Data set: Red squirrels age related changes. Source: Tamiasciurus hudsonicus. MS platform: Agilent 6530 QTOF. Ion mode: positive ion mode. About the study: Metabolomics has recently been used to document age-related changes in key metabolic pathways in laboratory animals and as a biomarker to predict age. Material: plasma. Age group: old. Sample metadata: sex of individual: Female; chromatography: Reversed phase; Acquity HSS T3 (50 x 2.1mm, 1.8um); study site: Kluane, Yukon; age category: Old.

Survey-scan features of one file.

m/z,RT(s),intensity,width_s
446.756,1369,3.4e3,6
450.755,1369,3.1e3,11
922.565,1369,1.2e4,17
682.459,1369,1.1e4,2
472.760,1369,5.8e3,12
163.147,1369,4.2e3,2
217.195,1369,3.9e3,2
149.132,1369,3.6e3,2
713.436,1370,1.7e4,5
508.376,1370,1.5e4,3
944.556,1370,7.8e3,15
530.358,1370,3.6e3,3
182.968,1370,3.2e3,9
367.717,1370,3.0e3,2
908.569,1370,1.8e4,11
84.960,1370,1.3e4,7
695.466,1370,1.1e4,3
750.486,1370,9.3e3,6
931.566,1370,5.9e3,16
141.959,1370,5.6e3,6
825.527,1370,4.3e3,4
488.312,1370,4.1e3,3
473.759,1370,3.6e3,9
142.990,1370,3.6e3,10
673.436,1370,3.0e3,3
560.370,1371,2.0e4,4
804.536,1371,1.8e4,6
145.954,1371,1.1e4,6
99.969,1371,9.4e3,6
802.520,1371,9.1e3,5
140.995,1371,8.3e3,6
288.672,1371,4.6e3,2
917.563,1371,4.5e3,18
101.965,1371,4.2e3,6
707.462,1371,3.3e3,6
463.755,1371,5.2e3,12
438.765,1371,3.5e3,5
356.697,1371,3.4e3,4
174.958,1371,3.0e3,12
451.751,1371,3.0e3,6
442.751,1372,8.7e3,12
443.753,1372,5.1e3,9
439.759,1372,4.1e3,9
933.568,1372,3.5e3,20
775.494,1372,3.0e3,2
430.768,1372,6.3e3,7
464.764,1372,5.5e3,18
880.021,1372,3.2e3,24
879.024,1372,3.0e3,5
826.518,1373,1.8e4,10
748.456,1373,1.4e4,3
866.543,1373,1.2e4,6
726.467,1373,1.2e4,4
676.444,1373,1.1e4,7
776.515,1373,9.5e3,4
662.438,1373,9.3e3,4
730.463,1373,9.0e3,4
754.462,1373,8.0e3,11
434.753,1373,7.8e3,9
608.428,1373,7.8e3,2
760.485,1373,7.7e3,5
901.555,1373,7.3e3,4
758.484,1373,7.0e3,4
835.556,1373,5.7e3,3
782.492,1373,5.1e3,6
352.194,1373,4.6e3,4
374.724,1373,4.4e3,3
841.547,1373,4.0e3,5
937.555,1373,3.5e3,18
764.495,1373,3.5e3,6
725.467,1373,3.4e3,4
295.195,1373,2.0e4,4
336.221,1373,1.9e4,3
660.424,1373,1.8e4,4
861.568,1373,1.8e4,9
463.376,1373,1.7e4,3
354.195,1373,1.6e4,4
839.579,1373,1.4e4,7
920.559,1373,9.4e3,17
551.434,1373,8.1e3,3
918.557,1373,7.2e3,17
744.475,1373,5.4e3,8
393.220,1373,5.3e3,3
817.557,1373,4.3e3,5
399.217,1373,4.1e3,3
341.201,1373,4.0e3,3
800.513,1373,3.6e3,3
307.264,1373,3.0e3,3
795.523,1373,3.0e3,12
714.447,1374,2.1e4,7
788.536,1374,2.0e4,7
284.295,1374,1.1e4,3
433.748,1374,8.8e3,8
794.532,1374,4.7e3,14
778.496,1374,4.1e3,6
363.704,1374,3.9e3,4
431.312,1374,2.0e4,2
668.447,1374,7.9e3,2
569.384,1374,7.7e3,6
409.331,1374,6.4e3,3
